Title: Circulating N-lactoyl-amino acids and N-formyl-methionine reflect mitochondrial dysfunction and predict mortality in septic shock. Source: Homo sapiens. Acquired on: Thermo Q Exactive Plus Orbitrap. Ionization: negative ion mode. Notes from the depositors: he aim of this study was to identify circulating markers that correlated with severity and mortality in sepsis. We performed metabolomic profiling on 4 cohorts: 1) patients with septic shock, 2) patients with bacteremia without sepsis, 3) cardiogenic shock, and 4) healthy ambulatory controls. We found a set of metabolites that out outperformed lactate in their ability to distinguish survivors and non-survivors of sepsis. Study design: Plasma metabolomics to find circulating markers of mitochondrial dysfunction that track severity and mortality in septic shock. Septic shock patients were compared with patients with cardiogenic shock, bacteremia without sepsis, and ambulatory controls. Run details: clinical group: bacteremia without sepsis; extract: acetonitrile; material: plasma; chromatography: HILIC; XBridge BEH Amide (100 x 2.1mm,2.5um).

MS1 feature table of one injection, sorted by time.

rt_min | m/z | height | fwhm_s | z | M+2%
8.58 | 262.955 | 8.5e4 | 215 | - | -
8.60 | 246.981 | 1.8e5 | 194 | - | -
8.64 | 328.985 | 6.6e4 | 194 | - | -
8.67 | 220.945 | 6.1e4 | 178 | - | -
8.77 | 323.146 | 6.1e4 | 21 | - | -
8.88 | 191.011 | 7.0e4 | 31 | - | -
8.88 | 463.954 | 6.6e4 | 74 | - | -
8.97 | 508.001 | 7.4e4 | 64 | - | -
9.03 | 155.002 | 9.5e5 | 23 | - | -
9.05 | 294.994 | 6.7e4 | 63 | - | -
9.08 | 342.000 | 4.1e5 | 57 | - | -
9.08 | 425.999 | 1.5e5 | 62 | 1 | -
9.10 | 155.002 | 9.2e5 | 8 | - | -
9.10 | 111.009 | 7.8e5 | 65 | - | -
9.21 | 191.013 | 9.2e4 | 25 | - | -
9.38 | 116.929 | 7.7e5 | 83 | - | -
9.51 | 91.030 | 1.7e5 | 8 | - | -
9.71 | 91.030 | 1.6e5 | 14 | - | -
9.93 | 91.030 | 1.6e5 | 37 | - | -
10.15 | 364.961 | 7.3e4 | 211 | - | -
10.54 | 89.025 | 1.0e6 | 11 | - | -
10.63 | 91.030 | 1.5e5 | 15 | - | -
10.70 | 122.025 | 9.9e4 | 85 | - | -
10.74 | 91.030 | 1.5e5 | 8 | - | -
10.81 | 247.990 | 6.0e4 | 157 | - | -
10.83 | 91.030 | 1.4e5 | 11 | - | -
11.01 | 282.958 | 1.4e5 | 275 | - | -
11.01 | 167.021 | 1.0e5 | 5 | - | -
11.03 | 91.030 | 1.3e5 | 13 | - | -
11.05 | 89.025 | 1.1e6 | 12 | - | -
11.14 | 116.929 | 9.3e5 | 98 | - | -
11.16 | 305.023 | 1.1e5 | 260 | - | -
11.23 | 156.991 | 5.0e5 | 75 | - | -
11.25 | 96.970 | 9.6e5 | 331 | - | -
11.27 | 89.025 | 1.1e6 | 16 | - | -
11.27 | 78.959 | 3.3e5 | 352 | - | -
11.27 | 223.020 | 1.7e5 | 377 | - | -
11.27 | 91.030 | 1.3e5 | 15 | - | -
11.27 | 298.932 | 7.0e4 | 255 | - | -
11.47 | 260.976 | 1.4e5 | 284 | - | -
11.47 | 91.030 | 1.2e5 | 12 | - | -
11.49 | 216.929 | 6.1e4 | 219 | - | -
11.58 | 122.025 | 8.9e4 | 12 | - | -
11.69 | 156.991 | 4.8e5 | 41 | - | -
11.73 | 178.973 | 3.7e5 | 297 | 1 | -
11.73 | 91.030 | 1.2e5 | 8 | - | -
11.78 | 89.025 | 1.1e6 | 7 | - | -
11.78 | 174.947 | 2.3e5 | 285 | - | -
11.91 | 91.030 | 1.2e5 | 11 | - | -
12.00 | 91.030 | 1.2e5 | 25 | - | -
12.13 | 89.025 | 1.1e6 | 34 | - | -
12.28 | 135.030 | 2.0e5 | 71 | - | -
12.68 | 91.030 | 1.0e5 | 9 | - | -
12.77 | 89.025 | 1.1e6 | 20 | 1 | -
12.86 | 89.025 | 1.0e6 | 16 | - | -
12.88 | 91.030 | 1.1e5 | 44 | - | -
13.27 | 96.970 | 5.9e5 | 59 | - | -
13.32 | 89.025 | 1.0e6 | 28 | - | -
13.38 | 135.030 | 1.6e5 | 16 | - | -
13.52 | 111.009 | 3.9e5 | 47 | - | -
13.65 | 135.030 | 1.5e5 | 8 | - | -
13.69 | 143.916 | 1.7e5 | 115 | - | -
13.71 | 350.861 | 1.4e5 | 75 | - | -
13.71 | 200.986 | 1.2e5 | 215 | - | -
13.71 | 274.881 | 6.3e4 | 83 | - | -
13.73 | 272.884 | 7.0e5 | 82 | - | -
13.73 | 273.891 | 1.2e5 | 95 | - | -
13.73 | 99.926 | 8.7e4 | 107 | - | -
13.84 | 156.991 | 5.0e5 | 148 | - | -
13.87 | 89.025 | 1.1e6 | 16 | - | -
13.87 | 192.911 | 2.4e5 | 78 | - | -
13.87 | 91.030 | 1.2e5 | 14 | - | -
13.87 | 118.927 | 8.4e4 | 80 | - | -
13.89 | 117.929 | 3.5e5 | 87 | - | -
13.89 | 114.934 | 1.6e5 | 80 | - | -
13.98 | 195.906 | 7.3e5 | 83 | - | -
13.98 | 196.904 | 1.9e5 | 76 | - | -
13.98 | 273.883 | 1.4e5 | 80 | - | -
14.02 | 234.976 | 6.4e4 | 133 | - | -
14.04 | 233.978 | 6.6e4 | 165 | - | -
14.09 | 292.946 | 2.0e5 | 184 | - | -
14.11 | 75.009 | 2.9e5 | 110 | - | -
14.11 | 90.010 | 1.2e5 | 104 | - | -
14.11 | 199.007 | 1.0e5 | 266 | - | -
14.13 | 293.176 | 4.1e5 | 11 | 1 | -
14.13 | 248.974 | 1.3e5 | 26 | - | -
14.13 | 234.922 | 6.9e4 | 169 | - | -
14.13 | 467.141 | 6.1e4 | 8 | 1 | -
14.19 | 167.021 | 9.8e4 | 5 | - | -
14.19 | 199.171 | 7.4e4 | 11 | - | -
14.22 | 265.148 | 1.1e5 | 7 | - | -
14.24 | 325.185 | 1.5e5 | 7 | 1 | -
14.24 | 311.169 | 1.3e5 | 7 | - | -
14.24 | 122.025 | 1.2e5 | 165 | - | -
14.24 | 227.202 | 8.9e4 | 8 | - | -
14.24 | 100.004 | 7.4e4 | 511 | - | -
14.24 | 241.218 | 6.3e4 | 7 | - | -
14.26 | 255.233 | 1.1e6 | 8 | 1 | -
14.26 | 106.041 | 1.2e5 | 21 | - | -
14.26 | 109.041 | 1.2e5 | 92 | - | -
14.26 | 220.971 | 1.2e5 | 74 | - | -
14.26 | 87.020 | 1.1e5 | 348 | - | -
14.26 | 120.057 | 8.3e4 | 16 | - | -
14.26 | 339.200 | 7.2e4 | 7 | - | -
14.26 | 116.026 | 6.5e4 | 11 | - | -
14.28 | 166.984 | 9.1e5 | 118 | - | -
14.28 | 283.265 | 8.6e5 | 7 | 1 | -
14.28 | 227.005 | 5.1e5 | 147 | - | -
14.28 | 91.030 | 3.9e5 | 14 | - | -
14.28 | 118.041 | 1.4e5 | 16 | - | -
14.28 | 92.026 | 1.4e5 | 59 | - | -
14.28 | 304.928 | 1.2e5 | 89 | - | -
14.28 | 244.961 | 1.0e5 | 143 | - | -
14.28 | 352.213 | 1.0e5 | 7 | - | -
14.28 | 130.041 | 9.1e4 | 12 | - | -
14.28 | 134.047 | 7.8e4 | 72 | - | -
14.28 | 235.122 | 6.7e4 | 7 | - | -
14.28 | 168.981 | 6.5e4 | 75 | - | -
14.28 | 144.057 | 6.3e4 | 11 | - | -
14.30 | 142.041 | 7.5e4 | 11 | - | -
14.37 | 167.984 | 9.5e4 | 91 | - | -
14.37 | 285.990 | 7.3e4 | 59 | - | -
14.39 | 391.289 | 7.1e4 | 9 | - | -
14.44 | 232.925 | 6.9e5 | 184 | - | -
14.44 | 232.979 | 6.2e5 | 240 | - | -
14.44 | 91.030 | 2.9e5 | 8 | - | -
14.44 | 233.924 | 1.1e5 | 145 | - | -
14.46 | 246.982 | 1.3e5 | 53 | - | -
14.46 | 122.025 | 1.1e5 | 9 | - | -
14.48 | 118.918 | 1.6e5 | 22 | - | -
14.52 | 94.981 | 7.6e5 | 18 | - | -
14.52 | 116.973 | 6.4e4 | 25 | - | -
14.63 | 313.931 | 1.0e5 | 240 | - | -
14.66 | 101.061 | 8.6e5 | 109 | - | -
14.66 | 204.971 | 1.0e5 | 67 | - | -
14.66 | 116.973 | 7.1e4 | 9 | - | -
14.70 | 236.953 | 1.2e5 | 50 | - | -
14.72 | 94.981 | 1.1e6 | 12 | - | -
14.72 | 248.987 | 7.0e4 | 57 | - | -
14.74 | 254.961 | 2.3e5 | 59 | - | -
14.74 | 374.328 | 7.5e4 | 12 | - | -
14.76 | 313.053 | 7.0e4 | 42 | 1 | -
14.79 | 196.995 | 7.6e5 | 67 | - | -
14.81 | 174.955 | 4.1e5 | 221 | - | -
14.81 | 179.038 | 2.0e5 | 80 | - | -
14.81 | 156.013 | 1.3e5 | 100 | - | -
14.81 | 288.909 | 1.3e5 | 37 | - | -
14.81 | 155.947 | 1.0e5 | 104 | - | -
14.81 | 156.944 | 6.5e4 | 80 | - | -
14.83 | 208.935 | 1.3e6 | 41 | - | -
14.83 | 315.042 | 1.1e6 | 28 | 1 | 2
14.83 | 173.958 | 6.2e5 | 216 | 1 | -
14.83 | 310.902 | 2.9e5 | 104 | - | -
14.83 | 286.912 | 2.6e5 | 101 | - | -
14.83 | 292.892 | 2.5e5 | 83 | - | -
14.83 | 256.962 | 1.1e5 | 59 | - | -
14.83 | 337.899 | 1.0e5 | 34 | - | -
14.83 | 221.031 | 8.3e4 | 62 | - | -
14.83 | 348.935 | 6.6e4 | 20 | - | -
14.87 | 197.994 | 7.6e4 | 63 | - | -
14.90 | 154.948 | 9.1e5 | 147 | - | -
14.94 | 210.932 | 5.1e5 | 39 | - | -
14.94 | 336.899 | 3.9e5 | 34 | - | -
14.94 | 250.982 | 1.2e5 | 74 | - | -
14.94 | 122.025 | 1.1e5 | 54 | - | -
14.94 | 418.902 | 1.0e5 | 35 | 1 | -
14.94 | 74.025 | 7.5e4 | 24 | - | -
14.96 | 343.995 | 2.6e5 | 42 | 1 | -
14.96 | 340.924 | 1.4e5 | 49 | - | -
14.98 | 300.968 | 1.4e5 | 43 | - | -
14.98 | 209.934 | 1.3e5 | 41 | 1 | -
14.98 | 335.903 | 9.5e4 | 35 | - | -
15.07 | 276.932 | 1.9e5 | 42 | - | -
15.07 | 176.984 | 9.4e4 | 53 | - | -
15.11 | 116.973 | 9.8e4 | 43 | - | -
15.16 | 258.921 | 4.1e5 | 43 | - | -
15.16 | 87.045 | 1.4e5 | 76 | - | -
15.16 | 259.921 | 7.2e4 | 42 | - | -
15.16 | 197.093 | 6.9e4 | 54 | - | -
15.18 | 235.954 | 1.8e5 | 100 | - | -
15.18 | 102.038 | 7.9e4 | 79 | - | -
15.20 | 72.009 | 1.3e5 | 106 | - | -
15.20 | 182.989 | 9.8e4 | 51 | - | -
15.20 | 74.025 | 7.1e4 | 12 | - | -
15.22 | 311.169 | 1.5e5 | 20 | 1 | -
15.22 | 325.185 | 1.2e5 | 20 | 1 | -
15.22 | 135.971 | 7.5e4 | 34 | - | -
15.22 | 339.200 | 6.6e4 | 21 | 1 | -
15.25 | 257.925 | 9.9e4 | 42 | - | -
15.25 | 239.060 | 7.7e4 | 34 | - | -
15.27 | 198.955 | 1.1e5 | 43 | - | -
15.27 | 222.991 | 8.0e4 | 40 | - | -
15.29 | 91.030 | 3.7e5 | 49 | - | -
15.33 | 119.017 | 8.8e5 | 46 | - | -
15.33 | 134.973 | 1.0e5 | 25 | - | -
15.36 | 91.031 | 4.4e5 | 7 | - | -
15.36 | 95.025 | 4.0e5 | 32 | 1 | -
15.36 | 76.970 | 3.4e5 | 49 | - | -
15.36 | 100.986 | 2.7e5 | 64 | - | -
15.36 | 283.265 | 2.4e5 | 20 | 1 | -
15.36 | 212.075 | 2.2e5 | 71 | - | -
15.36 | 143.108 | 1.5e5 | 40 | 1 | -
15.36 | 95.981 | 1.2e5 | 38 | - | -
15.36 | 116.960 | 6.9e4 | 29 | - | -
15.38 | 85.005 | 9.0e5 | 30 | - | -
15.38 | 97.041 | 5.0e5 | 50 | - | -
15.38 | 96.010 | 2.0e5 | 66 | - | -
15.38 | 294.056 | 1.7e5 | 19 | 1 | -
15.38 | 84.009 | 1.2e5 | 17 | - | -
15.38 | 126.017 | 1.1e5 | 74 | - | -
15.38 | 159.010 | 1.0e5 | 21 | - | -
15.38 | 104.026 | 1.0e5 | 17 | - | -
15.38 | 191.108 | 9.1e4 | 19 | - | -
15.40 | 83.025 | 1.0e6 | 41 | 1 | -
15.40 | 93.010 | 2.8e5 | 36 | - | -
15.40 | 86.025 | 1.8e5 | 53 | - | -
15.40 | 112.986 | 1.7e5 | 43 | - | -
15.40 | 281.249 | 7.3e4 | 25 | - | -
15.40 | 80.012 | 6.4e4 | 32 | - | -
15.40 | 215.033 | 6.3e4 | 17 | - | -
